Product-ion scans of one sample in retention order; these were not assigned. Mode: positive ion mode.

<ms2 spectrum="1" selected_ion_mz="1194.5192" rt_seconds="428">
<masses>126.0593 186.0712 460.1125 843.0093 1146.3187 1146.4376 1146.5519 1146.8517 1146.9896 1147.1801 1147.3895 1168.0403 1171.5681 1171.7268 1171.8567 1171.9866 1172.1501 1194.5024</masses>
<heights>5 2 2 2 2 5 5 10 5 2 2 5 12 7 10 10 10 100</heights>
</ms2>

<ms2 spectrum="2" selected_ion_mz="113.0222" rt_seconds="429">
<masses>42.0389 43.0213 53.0429 55.0574 67.0612 68.0186 69.0470 70.0431 84.0869 94.9937 96.0595</masses>
<heights>100 100 86 86 86 86 86 100 86 100 86</heights>
</ms2>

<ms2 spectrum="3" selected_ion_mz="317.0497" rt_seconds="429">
<masses>59.0650 69.0680 70.0678 83.0874 84.0857 85.0730 86.0662 100.0839 114.0951 128.1108 141.0177 184.0963 196.1331 198.1496 202.1116 250.9820 255.1691 284.0450</masses>
<heights>75 25 25 50 75 50 50 50 50 100 50 50 50 75 100 50 75 50</heights>
</ms2>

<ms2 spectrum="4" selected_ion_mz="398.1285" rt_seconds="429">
<masses>45.9318 46.0662 70.0678 74.0094 84.0831 85.0303 88.0829 111.0535 127.0299 129.0541 130.0506 131.0364 144.1032 160.9843 166.0045 213.1237 263.0179 353.2097</masses>
<heights>5 100 9 5 5 5 5 14 5 5 5 5 5 9 9 14 9 9</heights>
</ms2>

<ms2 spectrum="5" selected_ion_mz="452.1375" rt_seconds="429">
<masses>70.0702 89.0655 112.0792 133.0889 168.9871 178.0868 186.0751 196.0977 230.0989 239.1476 240.0938 258.1024 276.1057 286.0926 304.0965 416.1118 434.1358 452.1384</masses>
<heights>25 25 25 25 25 25 25 63 25 25 38 25 25 38 25 63 100 62</heights>
</ms2>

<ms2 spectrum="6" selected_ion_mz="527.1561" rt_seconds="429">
<masses>74.0699 129.1004 134.0862 177.1036 202.0597 230.1053 244.1675 249.1731 256.9928 334.1368 347.1039 365.1057 408.1668 416.1147 434.1358 452.1234 510.2337 527.1507</masses>
<heights>1 1 1 1 1 1 1 1 1 3 4 4 3 4 3 3 3 100</heights>
</ms2>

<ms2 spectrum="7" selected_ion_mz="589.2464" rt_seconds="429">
<masses>104.1106 130.0923 144.0560 184.0773 203.0677 204.0883 226.0835 237.1568 246.1257 286.0973 310.0557 333.1178 351.1369 357.0284 369.1337 527.1507 571.2278 589.2422</masses>
<heights>36 6 6 33 6 6 28 11 6 17 6 6 17 6 84 42 17 100</heights>
</ms2>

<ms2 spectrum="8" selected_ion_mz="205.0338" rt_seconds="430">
<masses>56.0544 70.0701 71.0688 79.0539 82.0377 84.0842 84.9939 96.0470 97.0328 99.0755 100.0514 110.1032 111.0489 114.0949 139.0701 142.0556 144.0743 162.1325</masses>
<heights>33 100 33 33 67 33 67 33 67 33 33 33 33 33 67 33 33 67</heights>
</ms2>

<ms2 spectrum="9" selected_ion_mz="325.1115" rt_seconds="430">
<masses>46.0680 69.0341 70.0666 84.0842 85.0288 97.0300 110.0604 112.0522 113.0361 114.0904 115.0742 123.0792 126.0307 130.0857 134.0990 180.1497 204.0579 280.1879</masses>
<heights>2 7 2 5 2 100 5 5 5 2 2 2 2 2 2 5 10 5</heights>
</ms2>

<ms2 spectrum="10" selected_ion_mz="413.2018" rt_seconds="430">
<masses>70.0666 84.0842 87.0426 98.0612 116.0682 123.0823 126.0623 141.1093 169.1038 195.1108 213.1234 310.1716 316.1497 345.1530 368.2158 396.1754 407.2242 413.2068</masses>
<heights>61 24 24 12 12 12 49 24 24 37 49 49 61 37 24 24 37 100</heights>
</ms2>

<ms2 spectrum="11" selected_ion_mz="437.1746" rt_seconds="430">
<masses>70.0689 86.0947 110.0752 126.0623 130.0937 155.0752 172.0660 175.1173 239.0885 308.1677 341.1364 371.1555 378.0911 393.2523 397.1942 401.1472 419.1554 437.1768</masses>
<heights>3 3 3 3 3 3 3 3 5 5 8 5 11 5 5 22 22 100</heights>
</ms2>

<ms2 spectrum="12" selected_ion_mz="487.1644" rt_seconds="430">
<masses>70.0713 110.0663 114.0934 126.0528 140.0180 169.1001 175.1247 186.0805 198.1236 200.0489 210.1469 211.1095 212.1214 230.0538 341.2610 356.2370 438.1793 469.3058</masses>
<heights>33 33 67 33 33 33 33 33 33 67 33 67 33 67 67 100 100 67</heights>
</ms2>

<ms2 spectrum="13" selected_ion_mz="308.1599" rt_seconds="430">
<masses>72.0853 76.0199 81.0403 84.0843 95.0223 101.0547 110.0634 112.0537 128.0454 130.0937 141.0208 142.0892 156.0637 176.1154 179.0912 202.0634 230.0240 244.1167</masses>
<heights>8 8 16 68 8 8 8 100 8 24 8 8 8 8 52 8 8 8</heights>
</ms2>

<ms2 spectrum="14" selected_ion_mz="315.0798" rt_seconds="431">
<masses>70.0701 84.0868 85.0651 88.1144 100.0753 101.0604 112.0537 114.0949 130.0873 139.0867 170.1543 182.0445 183.0869 198.1474 266.0115 269.1192 281.0447 282.0468</masses>
<heights>11 11 11 11 50 11 11 16 11 11 39 11 11 21 21 11 11 100</heights>
</ms2>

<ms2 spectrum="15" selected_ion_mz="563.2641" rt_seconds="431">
<masses>70.0619 85.0353 126.0560 127.0281 138.0561 145.0492 163.0589 168.0656 170.1543 186.0767 204.0860 222.0990 282.0398 317.1525 366.1397 384.1430 528.1894 546.1902</masses>
<heights>3 3 6 3 11 8 6 18 6 17 100 49 6 6 29 33 14 6</heights>
</ms2>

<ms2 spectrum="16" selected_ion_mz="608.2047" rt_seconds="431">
<masses>85.0314 86.0986 138.0545 152.0573 159.0252 168.0656 186.0710 203.0534 204.0860 222.1011 231.0439 249.0463 343.1483 361.1634 366.1477 563.2481 564.3125 590.2003</masses>
<heights>7 3 3 100 3 7 7 3 13 10 3 7 16 7 7 10 7 7</heights>
</ms2>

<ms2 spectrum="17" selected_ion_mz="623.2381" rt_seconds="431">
<masses>70.0677 152.0625 184.0599 202.0834 204.0900 232.1174 257.1051 343.1509 361.1447 404.9926 414.1300 443.0434 446.1368 458.1667 473.1861 605.2169 608.2110 608.3462</masses>
<heights>25 50 25 25 25 25 25 25 25 25 25 25 25 25 50 100 50 50</heights>
</ms2>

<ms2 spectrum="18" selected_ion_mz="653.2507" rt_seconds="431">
<masses>128.0915 179.0461 188.0872 200.0509 211.1197 212.1194 229.1169 230.1178 231.0973 249.1040 269.1284 345.1191 436.1872 473.1739 605.2342 623.1975 623.3063 653.2507</masses>
<heights>7 7 7 7 7 7 7 7 13 7 7 13 48 13 13 13 13 100</heights>
</ms2>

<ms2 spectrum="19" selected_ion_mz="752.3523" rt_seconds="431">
<masses>187.1094 204.0860 306.1531 371.1825 391.1595 516.1989 525.1901 531.2037 534.2200 574.2672 575.2678 591.2454 623.2817 629.3306 685.3758 734.3407 737.2682 737.8903</masses>
<heights>14 14 7 7 7 36 7 7 7 7 7 7 7 7 14 36 100 14</heights>
</ms2>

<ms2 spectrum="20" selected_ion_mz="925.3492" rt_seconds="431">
<masses>187.1094 211.1095 259.0851 277.1032 485.6844 487.1969 624.2083 631.2393 649.2235 734.3254 751.9083 752.3477 845.3559 907.3513</masses>
<heights>4 35 4 5 4 100 4 4 5 4 4 11 4 4</heights>
</ms2>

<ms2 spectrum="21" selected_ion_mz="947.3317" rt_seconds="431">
<masses>211.1095 487.1907 509.1955 649.2343 671.1613 689.2220 720.3222 752.3091 752.5365 752.7408 758.6629 916.4197 924.9518 925.1612 925.3450 929.1749 929.3376 947.3177</masses>
<heights>15 44 7 7 4 4 4 4 3 3 3 7 7 7 11 4 11 100</heights>
</ms2>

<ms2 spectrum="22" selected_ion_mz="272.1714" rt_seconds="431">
<masses>46.0681 55.0563 70.0678 83.0887 96.0843 98.0614 100.1148 112.0866 114.0906 116.0729 117.1442 128.1060 145.1340 175.1212 195.1209 209.1664 227.1709 255.1421</masses>
<heights>8 5 27 19 2 2 100 3 3 8 3 16 6 16 3 19 23 3</heights>
</ms2>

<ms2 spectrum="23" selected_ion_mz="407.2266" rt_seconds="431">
<masses>70.0666 82.0722 98.0614 116.0699 126.0577 151.1198 167.1180 195.1131 213.1237 294.1805 310.1720 362.1981 389.2141 407.2275</masses>
<heights>45 3 26 17 39 3 12 37 96 3 100 3 3 56</heights>
</ms2>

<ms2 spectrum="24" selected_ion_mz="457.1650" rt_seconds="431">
<masses>70.0702 84.0792 98.0642 114.0936 126.0514 129.1068 184.0925 185.0930 198.1476 202.0637 210.1533 213.1237 228.1653 310.1819 326.1120 407.2191 440.3151 457.1662</masses>
<heights>40 40 40 40 40 40 40 40 60 40 40 100 40 60 60 80 60 100</heights>
</ms2>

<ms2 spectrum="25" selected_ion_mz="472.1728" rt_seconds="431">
<masses>70.0655 114.0921 127.0346 139.0372 173.0520 196.1351 200.0412 202.0617 210.1512 227.1730 228.1610 314.0847 323.2002 339.2034 454.1486 454.2833 455.3502 472.1693</masses>
<heights>15 15 100 15 15 15 23 47 31 15 15 15 15 15 78 23 31 86</heights>
</ms2>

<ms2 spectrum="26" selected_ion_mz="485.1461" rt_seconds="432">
<masses>114.0951 127.0331 186.0885 210.1492 216.0488 224.1311 227.1751 228.1568 242.1340 244.2004 336.2284 337.2135 341.2511 354.2404 355.2303 358.2721 467.3206 468.3023</masses>
<heights>54 21 21 100 21 21 43 21 32 32 21 67 32 68 32 32 64 93</heights>
</ms2>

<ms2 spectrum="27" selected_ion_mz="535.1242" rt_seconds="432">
<masses>72.0818 139.0388 145.0596 156.0552 186.0789 196.0839 215.1039 230.0499 231.0463 234.0980 255.0950 260.0113 262.0297 288.0592 406.0799 517.2632 527.1410 527.2830</masses>
<heights>5 5 11 5 5 5 5 5 11 5 5 5 50 11 44 11 100 11</heights>
</ms2>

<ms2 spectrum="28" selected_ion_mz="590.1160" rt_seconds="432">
<masses>86.0961 126.0530 145.0596 184.0754 187.1039 202.0677 226.0793 227.1560 231.0463 245.0708 347.0908 369.1364 406.0883 461.0746 535.3126 572.0980 572.2189 590.1089</masses>
<heights>11 11 11 59 11 11 11 11 11 11 21 21 32 32 21 62 21 100</heights>
</ms2>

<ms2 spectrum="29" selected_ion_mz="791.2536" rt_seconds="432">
<masses>126.0561 176.0802 184.0811 204.0903 259.0967 286.1163 408.1696 421.1405 475.0961 527.2442 555.1771 572.1080 589.8392 590.1123 590.2147 611.1994 657.0103 699.2198</masses>
<heights>20 20 20 20 80 20 20 100 20 20 20 40 40 80 40 20 20 20</heights>
</ms2>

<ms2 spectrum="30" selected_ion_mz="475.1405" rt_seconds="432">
<masses>84.0831 127.0283 128.0440 129.1004 138.0282 141.0193 168.0768 184.0315 185.0395 198.1299 202.0637 230.0946 242.1100 249.1531 310.0211 365.0896 440.0528 475.1452</masses>
<heights>20 29 20 20 59 61 20 20 20 20 49 29 39 39 29 39 29 100</heights>
</ms2>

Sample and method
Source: Haliotis discus hannai
Acquired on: ABI Sciex 5600 TripleTOF
Sample: treatment: 31 °C acute heat for 3 hours; acclimation: 30 °C for 62 days; method: positive ion mode, HILIC; material: hepatopancreas; heat exposure: group H exposure to 31°C for 3hours; chromatography: HILIC; Acquity UPLC BEH Amide (100 x 2.1mm, 1.7µm)
Title: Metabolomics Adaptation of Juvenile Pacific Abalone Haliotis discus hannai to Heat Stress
